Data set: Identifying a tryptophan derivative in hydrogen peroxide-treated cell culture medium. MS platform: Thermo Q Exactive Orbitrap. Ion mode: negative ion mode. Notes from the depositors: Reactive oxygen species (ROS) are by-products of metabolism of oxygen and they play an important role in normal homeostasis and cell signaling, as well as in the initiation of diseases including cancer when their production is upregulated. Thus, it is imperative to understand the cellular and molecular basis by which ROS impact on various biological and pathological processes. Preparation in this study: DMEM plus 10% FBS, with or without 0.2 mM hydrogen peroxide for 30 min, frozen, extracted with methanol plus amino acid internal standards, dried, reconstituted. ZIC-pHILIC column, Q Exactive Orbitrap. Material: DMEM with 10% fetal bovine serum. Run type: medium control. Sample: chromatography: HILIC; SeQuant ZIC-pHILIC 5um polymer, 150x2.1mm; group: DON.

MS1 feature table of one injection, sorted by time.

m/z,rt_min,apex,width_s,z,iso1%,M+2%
189.051,13.26,1.8e5,17,1,6,4
152.985,13.28,2.0e5,14,-,-,-
190.048,13.28,8.2e4,17,-,-,-
94.996,13.28,5.9e4,25,-,-,-
94.963,13.33,6.0e4,42,-,-,-
182.996,13.33,2.5e4,17,-,-,-
134.972,13.35,5.6e4,44,-,-,-
181.013,13.40,1.6e5,17,1,9,-
335.157,13.43,1.4e5,13,1,12,-
345.166,13.43,6.9e4,13,-,-,-
184.967,13.45,4.3e4,47,-,-,-
93.018,13.47,4.9e4,27,-,-,-
91.039,13.50,8.3e4,14,-,-,-
293.136,13.50,3.5e4,14,-,-,-
315.165,13.52,6.5e4,15,-,-,-
94.996,13.52,6.1e4,13,-,-,-
213.984,13.52,4.1e4,12,-,-,-
187.108,13.52,3.0e4,12,-,-,-
175.035,13.52,2.7e4,11,-,-,-
203.055,13.52,2.5e4,16,-,-,-
426.078,13.54,2.5e5,12,1,8,7
259.022,13.54,1.8e5,14,1,6,-
430.085,13.54,1.0e5,13,-,-,-
429.088,13.56,1.4e5,13,-,-,-
241.012,13.56,4.6e4,12,-,-,-
427.075,13.56,3.1e4,12,-,-,-
447.063,13.56,2.5e4,13,-,-,-
91.039,13.58,9.0e4,14,-,-,-
94.962,13.58,6.0e4,18,-,-,-
440.133,13.61,2.3e5,14,1,20,-
219.562,13.61,1.4e5,13,2,19,-
236.953,13.61,3.0e4,48,-,-,-
368.059,13.63,3.3e4,13,-,-,-
136.862,13.63,2.4e4,15,-,-,-
201.964,13.67,5.7e4,21,-,-,-
144.974,13.69,1.2e5,188,-,-,-
94.996,13.71,6.2e4,13,-,-,-
136.961,13.71,3.4e4,52,-,-,-
145.051,13.76,8.1e4,18,-,-,-
148.051,13.76,5.5e4,15,-,-,-
108.019,13.76,4.2e4,13,-,-,-
175.062,13.76,3.2e4,10,-,-,-
74.993,13.78,1.9e5,181,-,-,-
196.928,13.78,3.9e4,44,-,-,-
152.985,13.80,3.0e4,14,-,-,-
216.928,13.80,2.9e4,30,-,-,-
158.943,13.82,6.5e4,44,-,-,-
94.963,13.82,6.0e4,17,-,-,-
136.949,13.82,4.0e4,49,-,-,-
78.958,13.84,1.7e5,70,-,-,-
118.917,13.84,5.6e4,25,-,-,-
152.926,13.84,4.2e4,55,-,-,-
192.919,13.84,3.3e4,43,-,-,-
224.915,13.84,3.2e4,40,-,-,-
176.941,13.84,2.9e4,70,-,-,-
194.946,13.84,2.4e4,52,-,-,-
118.950,13.86,3.7e4,55,-,-,-
109.040,13.88,2.2e5,34,-,-,-
132.056,13.88,1.3e5,38,1,7,-
114.935,13.88,1.0e5,11,-,-,-
163.062,13.88,9.1e4,33,-,-,-
107.043,13.88,6.9e4,38,-,-,-
157.051,13.88,4.4e4,16,-,-,-
171.067,13.88,3.4e4,8,-,-,-
95.024,13.88,3.1e4,33,-,-,-
145.051,13.91,1.2e5,34,-,-,-
91.039,13.93,8.3e4,15,-,-,-
93.018,13.93,4.5e4,28,-,-,-
338.067,13.93,3.9e4,9,-,-,-
339.064,13.93,3.4e4,12,-,-,-
252.924,13.95,6.0e4,20,-,-,-
149.008,13.95,4.1e4,12,-,-,-
174.946,13.97,1.9e5,42,-,-,-
116.927,13.97,1.8e5,25,-,-,-
272.883,13.97,5.1e4,16,-,-,-
170.996,13.97,4.8e4,187,-,-,-
256.991,13.97,3.6e4,9,-,-,-
139.006,13.97,2.7e4,25,-,-,-
170.832,13.97,2.7e4,16,-,-,-
234.913,13.97,2.7e4,15,-,-,-
118.998,13.97,2.4e4,20,-,-,-
94.997,14.00,5.3e4,24,-,-,-
195.905,14.00,3.3e4,22,-,-,-
238.901,14.02,3.2e4,38,-,-,-
203.055,14.02,2.4e4,24,-,-,-
171.067,14.04,3.3e4,9,-,-,-
96.941,14.06,1.3e5,7,-,-,-
91.039,14.09,9.1e4,7,-,-,-
272.922,14.11,7.6e4,29,-,-,-
96.977,14.13,1.2e5,11,-,-,-
271.925,14.13,7.7e4,29,1,24,-
168.980,14.15,2.1e5,12,-,-,-
253.914,14.18,4.0e4,27,-,-,-
238.891,14.18,3.8e4,16,-,-,-
309.082,14.18,3.4e4,12,-,-,-
177.077,14.18,3.1e4,38,-,-,-
171.067,14.18,3.1e4,8,-,-,-
612.143,14.20,1.8e5,14,1,57,18
194.936,14.20,1.7e5,25,-,-,-
305.567,14.20,1.3e5,12,2,60,-
611.146,14.20,9.9e4,14,-,-,-
305.069,14.20,7.4e4,14,-,-,-
330.892,14.20,7.1e4,23,-,-,-
621.180,14.20,6.8e4,15,-,-,-
310.086,14.20,4.8e4,14,-,-,-
619.173,14.20,4.1e4,15,1,29,-
349.902,14.20,4.1e4,27,-,-,-
191.019,14.20,3.7e4,31,-,-,-
616.163,14.20,3.4e4,12,1,52,-
307.577,14.20,2.6e4,15,2,53,-
91.039,14.22,9.0e4,14,-,-,-
350.899,14.22,3.6e4,27,-,-,-
254.911,14.22,2.8e4,25,-,-,-
131.035,14.24,9.5e4,34,-,-,-
122.035,14.24,8.0e4,34,-,-,-
148.051,14.24,8.0e4,33,-,-,-
136.051,14.24,8.0e4,31,-,-,-
108.019,14.24,5.9e4,12,-,-,-
186.078,14.24,4.4e4,39,-,-,-
90.009,14.24,4.1e4,12,-,-,-
171.067,14.24,3.7e4,5,-,-,-
107.024,14.24,3.2e4,34,-,-,-
96.942,14.27,1.6e5,19,-,-,-
93.018,14.31,4.9e4,8,-,-,-
426.880,14.31,3.1e4,29,-,-,-
158.009,14.34,4.3e4,15,-,-,-
166.974,14.38,8.4e4,12,-,-,-
224.906,14.38,2.9e4,34,-,-,-
288.950,14.43,1.3e5,8,-,-,-
264.942,14.43,1.2e5,12,-,-,-
158.934,14.43,9.4e4,35,-,-,-
210.972,14.43,8.5e4,8,-,-,-
216.918,14.43,8.2e4,34,-,-,-
200.986,14.43,8.2e4,11,-,-,-
262.953,14.43,3.6e4,8,-,-,-
260.873,14.43,3.3e4,20,-,-,-
192.909,14.43,3.2e4,34,-,-,-
287.953,14.43,2.9e4,7,-,-,-
366.927,14.43,2.6e4,7,-,-,-
175.936,14.45,6.6e4,50,-,-,-
254.904,14.45,5.4e4,29,-,-,-
272.915,14.45,4.8e4,26,-,-,-
176.932,14.45,4.6e4,37,-,-,-
374.899,14.45,3.6e4,25,-,-,-
296.922,14.45,3.1e4,27,-,-,-
336.868,14.45,2.9e4,27,-,-,-
356.889,14.45,2.5e4,26,-,-,-
208.937,14.45,2.5e4,5,-,-,-
238.891,14.47,7.8e4,15,-,-,-
254.856,14.47,2.8e4,16,-,-,-
98.965,14.49,9.5e4,8,-,-,-
456.809,14.49,5.4e4,7,-,-,-
94.963,14.49,4.6e4,12,-,-,-
97.011,14.52,1.0e5,5,-,-,-
96.906,14.52,7.8e4,7,-,-,-
434.827,14.52,6.0e4,22,-,-,-
93.018,14.52,5.8e4,19,-,-,-
195.075,14.52,3.0e4,11,-,-,-
96.975,14.54,2.1e5,8,-,-,-
314.865,14.54,1.5e5,19,1,20,26
227.236,14.56,3.5e4,10,-,-,-
218.913,14.56,3.2e4,16,-,-,-
332.838,14.56,2.5e4,16,-,-,-
905.058,14.56,2.5e4,12,-,-,-
292.895,14.59,2.4e5,14,-,-,-
91.039,14.59,1.0e5,18,-,-,-
98.972,14.59,6.0e4,11,-,-,-
178.912,14.59,4.7e4,15,-,-,-
196.872,14.59,3.5e4,15,-,-,-
235.170,14.59,2.6e4,26,-,-,-
461.773,14.59,2.4e4,10,-,-,-
109.040,14.61,2.3e5,8,-,-,-
145.051,14.61,1.8e5,6,-,-,-
131.035,14.61,1.6e5,6,-,-,-
91.029,14.61,1.3e5,8,-,-,-
148.051,14.61,1.1e5,10,-,-,-
232.874,14.61,1.0e5,20,-,-,-
136.051,14.61,9.4e4,6,-,-,-
163.062,14.61,9.1e4,10,-,-,-
157.051,14.61,8.4e4,6,-,-,-
186.078,14.61,8.1e4,7,-,-,-
98.937,14.61,7.7e4,14,-,-,-
134.035,14.61,7.5e4,8,-,-,-
198.927,14.61,6.8e4,15,-,-,-
124.050,14.61,6.4e4,6,-,-,-
134.915,14.61,5.8e4,23,-,-,-
175.062,14.61,5.6e4,8,-,-,-
123.055,14.61,5.4e4,10,-,-,-
159.066,14.61,5.0e4,7,-,-,-
147.067,14.61,4.8e4,5,-,-,-
294.891,14.61,4.2e4,12,-,-,-
95.951,14.61,3.8e4,10,-,-,-
121.040,14.61,3.7e4,17,-,-,-
255.894,14.61,3.6e4,10,-,-,-
146.071,14.61,3.3e4,7,-,-,-
279.344,14.61,3.2e4,14,-,-,-
628.518,14.61,3.0e4,14,-,-,-
461.768,14.61,2.9e4,14,-,-,-
197.922,14.61,2.8e4,14,-,-,-
100.564,14.61,2.7e4,15,-,-,-
